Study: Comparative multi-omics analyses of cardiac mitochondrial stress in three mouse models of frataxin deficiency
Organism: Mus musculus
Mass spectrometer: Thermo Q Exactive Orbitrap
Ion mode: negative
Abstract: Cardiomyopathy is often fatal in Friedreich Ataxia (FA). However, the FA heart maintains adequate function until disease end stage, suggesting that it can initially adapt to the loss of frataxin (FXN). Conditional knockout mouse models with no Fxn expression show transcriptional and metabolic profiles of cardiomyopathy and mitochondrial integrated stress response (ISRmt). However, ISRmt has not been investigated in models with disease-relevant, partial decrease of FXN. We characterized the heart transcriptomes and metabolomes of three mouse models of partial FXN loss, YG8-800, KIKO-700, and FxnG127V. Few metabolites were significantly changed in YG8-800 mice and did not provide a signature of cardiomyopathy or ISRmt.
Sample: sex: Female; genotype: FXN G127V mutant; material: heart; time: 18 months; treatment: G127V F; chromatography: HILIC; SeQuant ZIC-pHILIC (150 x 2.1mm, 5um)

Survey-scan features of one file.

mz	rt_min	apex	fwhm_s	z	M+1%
109.000	13.60	1.7e4	92	-	-
641.911	13.60	1.6e4	13	-	-
723.913	13.60	1.6e4	13	-	-
625.944	13.62	4.2e4	19	-	-
198.959	13.62	2.2e4	55	-	-
647.917	13.62	1.6e4	14	-	-
110.001	13.62	1.6e4	23	-	-
108.997	13.62	1.5e4	9	-	-
306.940	13.64	3.4e4	16	-	-
564.063	13.64	2.6e4	12	-	-
415.036	13.64	2.2e4	9	-	-
135.034	13.64	2.2e4	16	-	-
197.045	13.64	1.6e4	59	-	-
314.905	13.66	5.7e4	48	-	-
423.022	13.66	5.3e4	12	-	-
228.996	13.66	2.7e4	17	-	-
286.033	13.66	1.8e4	16	-	-
412.882	13.66	1.6e4	10	-	-
346.947	13.66	1.3e4	8	-	-
239.140	13.68	1.8e4	64	-	-
119.976	13.68	1.5e4	10	-	-
243.062	13.71	3.5e4	22	-	-
149.988	13.71	2.2e4	210	-	-
170.082	13.71	1.5e4	58	-	-
338.066	13.73	1.2e5	22	1	14
272.000	13.73	8.1e4	17	-	-
261.073	13.73	4.3e4	14	-	-
288.084	13.73	2.2e4	17	-	-
146.013	13.73	1.8e4	48	-	-
209.057	13.75	1.3e4	15	-	-
128.040	13.77	2.5e4	59	-	-
177.048	13.77	2.4e4	35	-	-
119.039	13.77	1.7e4	51	-	-
150.001	13.79	3.2e4	19	-	-
143.021	13.79	1.5e4	30	-	-
306.067	13.81	1.5e5	14	2	31
709.121	13.81	1.2e5	14	1	31
402.011	13.81	4.0e4	16	-	-
131.091	13.81	2.9e4	127	-	-
829.079	13.81	2.8e4	13	-	-
247.166	13.81	2.3e4	22	-	-
119.025	13.81	2.1e4	58	-	-
236.988	13.81	1.4e4	10	-	-
731.103	13.84	9.0e4	14	1	31
247.057	13.84	5.1e4	14	-	-
655.109	13.84	4.0e4	16	-	-
192.023	13.84	3.7e4	61	-	-
569.551	13.84	2.5e4	16	-	-
625.946	13.84	2.4e4	30	-	-
649.092	13.84	2.3e4	14	-	-
255.075	13.84	1.5e4	10	-	-
183.041	13.84	1.3e4	16	-	-
282.029	13.86	9.0e4	15	-	-
753.084	13.86	3.4e4	14	-	-
229.046	13.86	1.9e4	10	-	-
219.051	13.86	1.7e4	22	-	-
152.071	13.86	1.6e4	28	-	-
190.036	13.88	8.1e4	13	-	-
614.143	13.88	4.2e4	13	-	-
152.002	13.88	4.1e4	18	-	-
127.034	13.88	1.7e4	29	-	-
747.068	13.88	1.6e4	8	-	-
97.041	13.88	1.5e4	10	-	-
138.039	13.88	1.4e4	19	-	-
195.992	13.90	1.4e5	18	-	-
128.030	13.90	2.5e4	187	-	-
254.991	13.90	2.1e4	8	-	-
203.056	13.90	1.6e4	12	-	-
147.049	13.90	1.6e4	6	-	-
168.005	13.90	1.6e4	21	-	-
205.072	13.90	1.4e4	18	-	-
325.071	13.92	6.9e4	16	-	-
128.072	13.92	1.8e4	112	-	-
173.009	13.92	1.4e4	33	-	-
327.114	13.92	1.4e4	30	-	-
154.975	13.94	4.3e4	20	-	-
554.123	13.94	1.7e4	10	-	-
338.988	13.94	1.6e4	42	-	-
83.014	13.94	1.4e4	14	-	-
140.072	13.94	1.3e4	19	-	-
165.040	13.96	8.7e4	26	-	-
403.555	13.96	2.0e4	18	-	-
262.963	13.96	1.9e4	20	-	-
200.056	13.96	1.5e4	31	-	-
118.998	13.99	3.8e4	20	-	-
282.963	13.99	3.4e4	16	-	-
150.001	13.99	3.3e4	8	-	-
128.040	13.99	2.3e4	75	-	-
149.009	14.01	2.2e4	13	-	-
284.911	14.01	1.8e4	13	-	-
110.001	14.01	1.3e4	12	-	-
602.090	14.03	4.4e4	14	-	-
206.967	14.03	2.9e4	17	-	-
185.989	14.03	2.5e4	16	-	-
119.039	14.03	1.7e4	95	-	-
226.942	14.03	1.6e4	12	-	-
370.978	14.03	1.4e4	9	-	-
125.047	14.03	1.4e4	25	-	-
109.008	14.03	1.4e4	22	-	-
300.541	14.05	4.4e4	16	-	-
